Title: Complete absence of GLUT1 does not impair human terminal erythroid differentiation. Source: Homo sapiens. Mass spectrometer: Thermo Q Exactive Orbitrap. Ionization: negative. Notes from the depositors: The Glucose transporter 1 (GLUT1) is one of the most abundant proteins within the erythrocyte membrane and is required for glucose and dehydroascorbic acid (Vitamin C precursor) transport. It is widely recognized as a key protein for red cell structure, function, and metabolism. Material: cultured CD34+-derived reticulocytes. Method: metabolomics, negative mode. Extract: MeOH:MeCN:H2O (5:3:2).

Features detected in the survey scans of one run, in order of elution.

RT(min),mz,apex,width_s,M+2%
3.01,255.0876,7.5e3,4,-
3.01,141.9224,7.2e3,2,-
3.01,229.1440,6.6e3,3,-
3.01,215.1282,6.5e3,5,-
3.02,611.3291,1.1e4,11,-
3.02,159.1014,9.5e3,8,-
3.02,257.1029,9.0e3,20,-
3.02,690.5816,8.3e3,5,-
3.02,423.2702,7.9e3,5,-
3.02,241.1440,7.6e3,6,-
3.02,508.3408,7.1e3,5,-
3.02,135.0492,7.0e3,7,-
3.02,143.0337,5.9e3,5,-
3.02,267.2328,4.2e4,2,-
3.02,417.3225,1.5e4,2,-
3.02,786.6725,1.2e4,17,-
3.02,845.5660,1.1e4,6,-
3.02,860.5432,6.5e3,2,-
3.02,855.5918,6.0e3,5,-
3.03,307.2642,7.0e4,4,-
3.03,819.5509,2.4e4,14,-
3.04,441.2495,7.4e4,2,-
3.04,417.2052,6.4e4,2,38
3.04,427.2340,4.6e4,2,-
3.04,126.9036,1.4e4,19,-
3.04,804.6127,1.0e4,11,-
3.04,843.5941,7.3e3,4,-
3.04,481.3020,7.3e3,4,-
3.04,98.9704,7.1e3,21,-
3.04,298.0468,9.8e3,7,-
3.05,645.1305,5.2e4,2,67
3.05,314.0777,3.7e4,3,-
3.05,315.0750,2.3e4,3,-
3.05,144.0653,6.8e3,4,-
3.06,762.5079,5.4e4,16,-
3.06,772.5288,2.4e4,18,-
3.06,308.2677,1.6e4,3,-
3.06,560.3301,1.4e4,23,-
3.06,684.9568,1.3e4,21,-
3.06,539.3256,1.1e4,20,-
3.06,846.6224,1.0e4,12,-
3.06,487.4188,9.2e3,25,-
3.06,829.5750,9.1e3,22,-
3.06,255.1964,8.6e3,8,-
3.06,843.5499,6.3e3,3,-
3.06,462.1168,6.0e3,2,-
3.06,462.2990,1.3e4,13,-
3.06,369.2580,8.2e3,2,-
3.06,241.1805,7.0e3,3,-
3.06,152.0011,6.4e3,5,-
3.07,135.9437,8.8e3,10,-
3.07,404.3280,7.6e3,4,-
3.08,595.3726,1.1e4,30,-
3.08,111.0073,9.4e3,4,-
3.08,832.6060,7.8e3,2,-
3.09,125.8988,1.1e4,6,-
3.09,366.1651,7.3e3,8,-
3.09,113.0229,7.0e3,4,-
3.09,112.0389,6.4e3,3,-
3.09,85.0027,6.2e3,3,-
3.09,599.5443,2.9e4,2,-
3.09,367.3578,2.5e4,7,-
3.09,170.0448,7.2e3,2,-
3.09,597.3683,7.0e3,5,-
3.09,154.0498,5.6e3,2,-
3.10,544.4504,1.2e4,4,-
3.10,179.9879,9.2e3,12,-
3.10,130.0495,7.4e3,2,-
3.10,156.9953,6.8e3,3,-
3.10,136.9631,6.7e3,4,-
3.10,806.5831,5.9e3,4,-
3.10,130.0941,5.8e3,6,-
3.10,213.1125,5.6e3,3,-
3.11,159.0288,7.1e3,5,-
3.12,790.5378,1.4e4,15,-
3.12,433.3319,1.3e4,2,-
3.13,227.0920,9.1e3,8,-
3.13,381.3739,7.1e3,4,-
3.13,864.5765,6.1e3,3,-
3.13,417.3222,5.3e4,3,-
3.13,393.2777,3.9e4,3,34
3.13,403.3064,2.2e4,3,-
3.13,254.2204,6.6e3,4,-
3.13,143.0336,6.0e3,3,-
3.13,307.2020,5.7e3,4,-
3.14,786.5292,8.2e3,4,-
3.14,744.5514,7.9e3,15,-
3.14,702.5414,7.6e3,7,-
3.14,826.5601,6.7e3,3,-
3.15,740.5230,3.7e4,37,-
3.15,215.1282,9.3e3,23,-
3.15,365.0883,7.0e3,6,-
3.16,763.5116,2.7e4,15,-
3.16,112.0137,1.1e4,9,-
3.16,725.9953,1.1e4,16,-
3.16,499.3792,9.6e3,3,-
3.16,426.1871,9.5e3,9,-
3.16,125.8985,8.4e3,3,-
3.16,393.3121,7.2e3,2,-
3.16,140.0340,7.0e3,7,-
3.16,479.3740,5.3e4,2,-
3.16,599.5440,3.7e4,2,-
3.16,465.3586,1.6e4,2,-
3.16,297.2796,1.2e4,5,-
3.16,611.3293,7.3e3,9,-
3.18,168.9882,2.4e4,46,-
3.18,133.9904,1.8e4,39,-
3.18,128.9315,1.1e4,4,-
3.18,431.3170,1.0e4,2,-
3.18,780.5663,1.0e4,4,-
3.18,677.4496,9.9e3,17,-
3.18,299.1495,9.4e3,18,-
3.18,161.0444,8.2e3,20,-
3.18,213.0762,8.1e3,4,-
3.18,187.1331,7.8e3,9,-
3.18,596.3480,7.8e3,3,-
3.18,183.1017,7.6e3,4,-
3.18,241.1806,7.2e3,2,-
3.18,224.0316,7.0e3,4,-
3.18,363.1853,6.9e3,2,-
3.18,102.9553,6.7e3,5,-
3.18,830.5906,7.2e3,6,-
3.19,135.9437,8.2e3,9,-
3.19,112.0025,6.7e3,9,-
3.19,68.0125,6.5e3,7,-
3.19,586.5316,6.4e3,2,-
3.20,295.2641,2.6e4,3,-
3.20,122.9742,2.0e4,44,-
3.20,475.3911,1.9e4,8,-
3.20,145.0493,1.1e4,6,-
3.20,125.8986,1.1e4,4,-
3.20,411.1695,1.0e4,24,-
3.20,99.0072,8.8e3,33,-
3.20,179.9880,7.2e3,3,-
3.22,130.9428,9.4e3,3,-
3.22,217.1075,6.4e3,6,-
3.22,687.4748,7.4e3,5,-
3.22,559.3367,6.9e3,2,-
3.22,170.0449,6.5e3,2,-
3.22,327.1804,6.1e3,2,-
3.22,207.1051,5.7e3,3,-
3.23,138.8887,4.2e4,2,-
3.23,158.9107,1.7e4,35,-
3.23,313.1648,1.6e4,16,-
3.23,775.5488,1.5e4,7,-
3.23,764.5566,1.2e4,23,-
3.23,682.5911,9.4e3,11,-
3.23,809.5165,9.2e3,9,-
3.23,259.1185,9.1e3,19,-
3.23,229.1440,8.2e3,8,-
3.23,141.0908,8.1e3,10,-
3.23,561.4371,7.5e3,4,-
3.23,369.2677,7.0e3,3,-
3.23,118.0284,6.8e3,9,-
3.23,744.1405,6.7e3,3,-
3.23,271.1186,6.7e3,5,-
3.24,125.8986,8.4e3,3,-
3.27,325.3111,1.1e4,3,-
3.27,721.1470,7.4e3,8,-
3.27,241.1804,5.5e3,3,-
3.28,113.0229,7.4e3,7,-
3.28,310.2753,1.2e4,2,-
3.28,499.0897,8.9e3,8,-
3.28,112.0389,7.2e3,7,-
3.28,125.0594,6.6e3,3,-
3.28,86.0232,6.0e3,4,-
3.30,125.8986,1.2e4,4,-
3.30,786.5294,9.1e3,9,-
3.30,295.2640,3.1e4,3,-
3.30,136.8973,1.8e4,3,-
3.30,369.2580,1.0e4,10,-
3.30,136.9632,8.2e3,10,-
3.30,170.0448,7.1e3,5,-
3.30,227.1284,6.8e3,4,-
3.30,559.3365,6.3e3,4,-
3.30,227.0920,6.1e3,7,-
3.31,327.1802,8.0e3,8,-
3.31,273.0980,7.6e3,3,-
3.32,110.9742,2.1e4,42,-
3.32,100.9243,9.2e3,26,-
3.32,127.0750,8.1e3,14,-
3.32,87.0184,6.3e3,6,-
3.32,275.1682,6.0e3,3,-
3.33,571.1111,8.9e3,15,-
3.33,420.1528,6.6e3,2,-
3.33,118.0145,2.2e4,52,-
3.33,570.4655,1.9e4,4,-
3.33,369.3007,1.4e4,4,-
3.33,112.0137,1.2e4,15,-
3.33,111.0073,9.9e3,19,-
3.33,103.0385,9.8e3,29,-
3.33,213.0762,8.0e3,10,-
3.33,299.2590,7.4e3,7,-
3.33,611.3288,7.1e3,4,-
3.33,307.2021,6.2e3,2,-
3.34,547.2501,1.8e4,2,-
3.34,511.2738,1.1e4,2,-
3.34,112.9978,1.0e4,29,-
3.34,96.0075,8.9e3,8,-
3.34,207.1052,8.6e3,5,-
